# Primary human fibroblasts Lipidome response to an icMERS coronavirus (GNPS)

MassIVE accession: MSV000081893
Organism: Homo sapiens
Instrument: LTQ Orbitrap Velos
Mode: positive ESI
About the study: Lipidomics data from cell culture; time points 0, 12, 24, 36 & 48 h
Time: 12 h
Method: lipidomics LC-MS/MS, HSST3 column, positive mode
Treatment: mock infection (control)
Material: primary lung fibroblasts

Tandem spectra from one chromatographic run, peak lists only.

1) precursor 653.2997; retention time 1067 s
541.2424[174];579.3015[116];581.3727[42];597.2991[1000];598.2312[24];635.3880[213];636.3209[23]

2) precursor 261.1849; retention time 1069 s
107.1151[35];119.1207[20];121.1393[27];123.1637[30];133.1767[22];135.0742[316];139.1332[74];149.0518[506];
149.8568[22];161.1356[23];163.1095[477];165.2060[60];175.2043[57];177.1361[692];178.0400[80];187.2027[65];
189.2014[35];191.2029[233];198.0843[33];201.2065[86];203.1708[122];215.1544[74];217.2301[118];218.1142[22];
219.2591[96];221.2030[35];233.1653[77];243.1889[1000];244.1375[163]

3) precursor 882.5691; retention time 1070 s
184.1876[75];216.1606[36];298.1539[145];302.2013[34];363.3103[40];367.2675[22];385.2242[107];467.4522[227];
499.3274[290];570.4005[36];581.4220[1000];582.2261[27];585.4354[68];668.5369[154];742.6581[40];750.5825[298];
782.5634[557];795.5632[50];864.5337[37];865.6333[193]

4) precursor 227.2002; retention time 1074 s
99.1090[34];109.0603[31];111.1508[30];123.1606[53];139.0624[23];141.1508[31];143.0393[20];151.1637[43];
153.1317[22];163.1782[47];165.1274[61];168.1919[45];169.0761[262];171.1562[43];181.1625[140];183.2244[47];
184.8725[41];191.1619[414];195.2140[49];199.2139[55];209.1114[1000];211.0267[20]

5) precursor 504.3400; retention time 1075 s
103.0388[1000];104.0421[275];105.0428[149];108.0443[41];121.0643[101];122.0676[66];133.0852[23];147.0647[57];
165.0904[128];166.0938[92];167.0971[43];209.1161[66];210.1202[70];211.1227[38];233.1892[58];234.1920[47];
235.1177[21];235.1969[20];237.1228[22];277.2151[76];278.2186[66];279.2219[91];323.2464[20];374.1870[79];
375.1898[110];504.3330[92]

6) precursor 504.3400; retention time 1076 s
103.0938[29];165.0497[28];209.1665[75];210.1762[64];211.1073[28];235.1059[56];236.1021[48];237.1221[30];
254.2676[21];277.2262[27];278.2852[35];279.2162[35];280.2393[25];281.2803[25];321.2254[22];322.2866[41];
323.2938[33];363.3479[37];373.2657[344];374.2202[977];375.2141[1000];486.3524[256];487.3759[505]

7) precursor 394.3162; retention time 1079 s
205.1569[59];291.3202[28];310.2517[24];336.2879[21];348.4005[20];362.3902[26];376.4150[226];377.3440[1000];
378.0893[25]

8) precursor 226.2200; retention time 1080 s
86.1094[299];111.0750[38];114.1037[21];127.1384[21];141.1605[158];142.1282[93];143.0304[23];150.1005[163];
156.1886[48];165.1105[31];166.1499[413];167.1976[1000];168.2154[109];169.1870[53];180.2055[45];184.2049[70];
192.2014[22];199.0078[20];208.2248[549];209.1742[339];210.0757[46]

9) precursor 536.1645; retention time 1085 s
147.0651[32];149.0444[498];167.0549[150];221.0835[99];223.0628[108];225.0419[35];239.0928[54];281.0504[608];
299.0610[1000];326.9645[44];341.0167[80];344.9752[206];355.0686[26];359.0275[153];415.0353[453];503.1055[30]

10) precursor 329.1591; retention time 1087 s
140.1524[42];149.1241[68];169.1411[57];170.1706[68];174.9921[74];185.1366[49];187.1460[316];189.1262[52];
191.0679[101];195.1659[44];201.1754[60];203.0956[47];207.1187[150];213.1405[199];215.2222[49];217.1138[137];
231.2125[46];241.1755[51];245.1365[123];251.0461[224];252.9955[584];259.2287[100];267.0178[41];268.2131[932];
269.1241[566];270.0740[42];271.1378[112];272.2771[44];273.0895[855];283.2365[108];287.2780[99];294.1846[42];
297.0057[92];301.2467[170];311.2012[1000];312.3245[90]

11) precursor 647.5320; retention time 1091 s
140.0738[26];396.3122[52];460.5061[43];488.4616[26];508.4849[600];509.4487[25];517.5309[27];526.5317[88];
535.4982[1000];546.6989[28];547.5788[111];600.6354[310];629.6210[127];630.5177[35]

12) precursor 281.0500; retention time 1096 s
123.1392[26];137.0664[24];169.2142[26];179.1843[23];193.1509[22];205.1977[26];206.2583[31];207.0623[46];
221.1512[35];223.1945[26];225.1598[25];235.1775[137];239.2508[32];245.2048[198];253.2758[25];263.2260[1000];
264.1469[74];281.0494[104]

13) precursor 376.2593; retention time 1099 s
157.1723[81];234.2377[72];255.2759[266];257.1854[245];264.2152[50];275.2256[71];292.1986[53];293.2724[289];
302.2483[209];316.3557[54];318.2556[127];320.3213[88];330.3131[51];332.3647[67];340.3636[69];341.2948[75];
344.3041[49];357.3453[58];358.3045[1000];359.2450[436]

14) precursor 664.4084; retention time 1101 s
97.0646[25];115.0750[1000];117.0363[23];140.1429[36];157.0853[44];189.0933[30];229.1425[20];231.1035[31];
496.2664[21];631.4990[33];632.5038[22]

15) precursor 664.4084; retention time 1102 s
156.9494[270];229.1561[38];271.0227[248];385.1743[26];459.3042[25];501.4214[29];524.5081[43];551.4739[115];
552.5264[67];573.4586[46];608.4554[140];615.3082[1000];615.9294[29];631.5815[36];632.5505[30];646.6101[31];
647.5558[80]

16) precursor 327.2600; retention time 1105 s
70.0909[53];123.1571[21];151.1038[52];169.1387[1000];205.1439[49];214.1894[122];225.1742[28];251.0240[63];
267.2619[40];271.2442[22];309.2554[161]

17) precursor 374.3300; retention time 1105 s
119.0853[26];255.2311[1000];374.3262[775]

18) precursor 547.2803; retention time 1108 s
103.0387[1000];104.0420[139];121.0642[147];122.0678[52];133.0857[130];134.0889[41];147.0645[74];147.0796[61];
149.0957[20];165.0905[213];166.0937[88];167.9790[89];184.8876[20];185.9900[24];191.1062[21];209.1165[37];
210.1194[32];233.1896[67];234.1925[49];235.1159[43];247.2058[23];248.2072[22];277.2151[98];278.2189[144];
291.2296[35];292.2343[46];349.2573[207];393.3208[55];435.3157[92];444.3747[25];461.3818[363];485.1982[32];
486.2075[71]

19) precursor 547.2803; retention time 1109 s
235.1443[34];277.1857[27];349.2516[90];417.2225[168];418.2394[62];435.3553[128];461.4097[353];485.2184[43];
486.2635[23];528.6247[41];529.4308[836];530.4023[1000];531.2219[32]

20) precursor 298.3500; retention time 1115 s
239.2432[30];240.3034[24];245.2858[36];262.3293[38];270.3260[1000];280.3226[251];281.2890[682];282.0725[21]

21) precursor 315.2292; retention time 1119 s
89.0856[71];117.1001[152];133.0980[218];149.1410[112];165.1434[262];165.8459[32];175.2147[33];177.2130[95];
179.1319[48];185.2025[37];189.2045[90];195.2016[66];203.2205[63];209.1597[380];209.9787[47];217.2659[51];
221.2290[47];227.1952[101];229.2475[64];231.2328[75];233.2733[182];237.2384[76];239.2360[37];241.2928[63];
243.2744[54];245.2600[129];253.2644[42];255.3163[33];257.2445[72];259.2618[134];269.1987[71];270.0243[32];
271.1251[98];279.1011[98];297.2964[1000];298.3110[114]

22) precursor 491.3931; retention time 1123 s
363.3462[28];378.2785[22];379.2968[1000];431.1970[31];433.4791[64];435.3297[26];455.3465[23];459.3600[22];
473.3905[156];474.3426[50];482.9124[40]

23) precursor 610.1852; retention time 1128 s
149.0445[154];167.0551[48];221.0836[253];225.0421[21];239.0942[173];266.9980[38];281.0505[125];285.0090[252];
299.0611[204];344.9755[40];355.0689[1000];400.9838[104];415.0354[107];418.9943[74]

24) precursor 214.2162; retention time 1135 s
70.9750[45];72.0960[45];99.1168[34];102.0932[37];112.1045[21];124.1050[24];150.1113[25];155.0287[21];
158.1259[1000];158.9665[39];167.9186[126];169.1744[84];170.2144[26];172.1022[86];182.0946[55];197.2428[560]

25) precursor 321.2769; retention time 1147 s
109.1293[21];123.0298[34];137.1204[24];141.1296[16];149.0395[66];151.1190[58];153.0675[31];163.0456[31];
165.1933[28];177.0943[22];179.1511[20];181.1126[20];189.0884[18];191.1425[22];195.1806[54];207.2223[21];
209.1158[756];209.9329[31];219.2561[48];223.2272[24];233.1775[30];235.2148[19];237.2050[32];245.2960[18];
251.2077[24];261.3070[24];263.2353[62];265.1526[83];275.2579[53];279.2657[17];285.2067[66];293.2912[24];
302.3282[19];303.3440[645];304.3342[26];321.2738[1000]

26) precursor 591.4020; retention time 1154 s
399.3701[21];478.4790[38];479.4786[36];531.4132[42];533.3572[1000];535.3453[21];545.4285[29];559.4854[31];
573.4325[128];574.4564[503];577.2285[21];582.7935[31]

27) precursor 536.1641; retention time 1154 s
147.0651[29];149.0444[513];167.0549[154];221.0835[102];223.0629[117];225.0419[29];239.0939[61];281.0504[621];
299.0609[1000];326.9646[55];341.0170[84];344.9752[204];355.0694[27];359.0274[164];415.0353[480];503.1039[36]

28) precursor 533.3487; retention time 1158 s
141.0743[48];227.1647[59];255.2964[99];304.6911[65];325.2396[46];345.1892[46];371.3092[50];389.4123[86];
390.2817[120];391.2603[77];392.3281[424];403.2526[141];415.2701[66];421.3400[129];427.3752[71];429.4454[58];
439.3517[54];445.3008[162];446.4029[49];457.3448[116];459.3944[115];461.3892[49];473.3693[155];475.4501[247];
477.1612[331];479.3414[65];487.3286[79];488.5763[87];489.4120[96];497.5093[196];498.4873[62];501.4272[76];
515.4234[1000];516.3853[760];522.4305[47];524.8621[94]

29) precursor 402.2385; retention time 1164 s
236.2557[38];276.3227[40];282.3417[51];283.3188[57];318.2275[1000];339.2053[39];342.2486[32];343.2679[50];
346.2369[53];355.4307[45];357.3052[51];366.3806[75];367.2833[81];373.4363[46];374.4304[48];383.4639[181];
384.3412[449];385.2617[295]

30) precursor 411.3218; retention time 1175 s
149.0075[114];163.1410[62];205.1245[43];221.2243[26];229.1933[26];243.2506[35];251.2402[35];253.3106[72];
271.2396[30];273.2898[35];279.3510[38];281.2203[93];289.2160[284];293.2603[46];295.2928[35];299.3027[146];
309.2817[27];313.2599[41];323.3499[67];337.2123[32];341.2906[28];351.3607[113];352.2923[29];353.3784[58];
355.3141[135];365.3510[51];367.3782[45];368.7021[41];369.3217[65];375.3671[91];376.4519[29];379.2667[200];
383.3554[36];392.4220[112];393.3709[1000];394.3459[127]

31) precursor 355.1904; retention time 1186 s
123.1395[50];149.0303[62];155.0544[60];165.1423[34];169.1866[34];179.2118[52];183.0910[52];201.1916[87];
209.1252[36];225.1645[45];229.1891[40];233.2081[200];235.2139[52];239.1783[50];241.1656[40];243.2455[48];
245.2681[75];249.2366[44];255.1470[68];257.2603[67];263.3164[264];267.1521[256];281.3033[144];283.2599[62];
285.1537[48];287.1544[129];295.2680[107];297.3366[62];299.1314[242];309.2305[147];313.2472[71];319.2712[424];
323.2479[76];327.3240[86];337.2478[1000];338.2953[86]

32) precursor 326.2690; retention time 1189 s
109.1010[21];284.2941[253];298.3097[1000]

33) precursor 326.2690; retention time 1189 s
183.0486[1000];183.7900[34];269.9854[25];284.2921[128];291.3480[37];298.2907[654];308.2666[169];309.2761[211]

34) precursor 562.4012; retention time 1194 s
165.1458[53];209.1367[50];235.1690[103];253.1284[52];292.2254[72];312.9305[75];323.3189[48];335.2640[64];
336.2439[76];337.2366[78];362.1779[56];365.2530[57];417.2599[114];418.2368[372];419.3015[177];423.4767[64];
424.3739[52];432.2640[82];433.0220[91];450.4269[130];475.3925[72];476.5536[75];477.3994[76];486.4352[66];
495.8073[106];502.4891[103];503.4137[137];504.4799[193];527.5065[156];530.3989[105];543.4952[139];544.4976[820];
545.4741[1000];550.9583[104];553.3300[370];553.9523[140]

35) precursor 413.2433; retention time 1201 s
129.0078[59];149.0488[35];191.0073[48];221.1094[38];231.1705[35];255.2221[164];267.2140[42];269.2216[280];
273.1777[116];283.1750[123];287.2791[88];291.2512[89];295.2122[54];311.1454[67];313.2461[128];315.3163[54];
323.2815[36];325.2739[35];326.3824[89];350.3801[59];353.2292[200];354.1584[81];355.3214[530];356.3011[40];
357.2854[100];367.1853[138];368.4348[136];369.3761[146];377.3356[71];378.3150[47];380.3552[57];381.3449[100];
385.3201[54];394.3620[182];395.2879[1000];396.3869[333]

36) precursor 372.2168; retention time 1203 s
95.0856[28];98.0963[1000];189.1265[21];190.1305[29];255.2320[45];283.2628[125];286.0132[22];288.1918[47];
315.2311[359];316.2245[29];354.2414[92]

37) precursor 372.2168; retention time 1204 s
129.0861[98];148.0793[42];186.1986[40];190.2058[33];195.1729[42];217.1724[35];229.2420[84];242.2136[48];
246.1802[33];251.2538[55];259.1721[125];260.2310[287];272.3023[33];284.2070[44];286.3150[70];294.1750[32];
298.3693[116];309.3518[154];311.3444[88];312.2978[70];313.3736[45];315.2858[304];316.2864[368];326.3074[237];
327.2616[221];328.3748[47];330.4028[48];331.1747[36];337.2844[318];340.3456[70];343.4012[48];344.3077[109];
354.2644[1000];355.2808[944];356.2890[274]

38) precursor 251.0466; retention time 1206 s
109.1377[30];111.0464[22];117.0994[25];123.0785[110];125.1578[21];133.1204[28];135.1032[48];149.1938[34];
151.1478[41];153.1177[24];165.1822[42];166.1034[28];167.1684[19];169.1134[37];175.1253[91];177.1371[65];
179.1084[18];181.1861[40];187.1881[23];191.1893[62];193.2083[51];194.9875[103];205.1740[49];207.2318[23];
209.1811[177];215.1672[116];216.1599[18];219.1195[27];223.1762[53];232.1934[39];233.1335[856];251.0459[1000]

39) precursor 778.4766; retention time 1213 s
156.9779[636];229.0635[151];269.0591[21];271.0547[857];343.2669[31];385.2508[116];403.3443[31];457.3513[65];
459.3014[30];498.8497[36];499.4629[46];511.5164[46];517.4798[20];571.4833[30];573.5295[45];593.7827[74];
613.5911[29];615.3022[47];687.4801[84];728.0911[55];729.4327[1000];760.6306[84];761.6116[164]

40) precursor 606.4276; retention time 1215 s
184.0772[180];199.2014[44];265.2958[248];266.2233[98];267.3241[114];313.2957[45];321.3456[125];353.3968[42];
381.3836[73];392.4287[59];420.4023[47];465.5086[107];492.5569[239];493.4749[1000];494.4314[520];505.3810[62];
513.4704[57];527.6848[143];530.4174[59];531.6447[61];532.6971[82];535.6609[59];537.4005[56];543.4995[83];
546.4004[53];548.5555[135];549.3290[84];551.2529[126];561.5755[87];570.6823[70];571.5527[58];574.4728[90];
588.4061[732];589.4406[406];594.8987[89];597.6489[88]
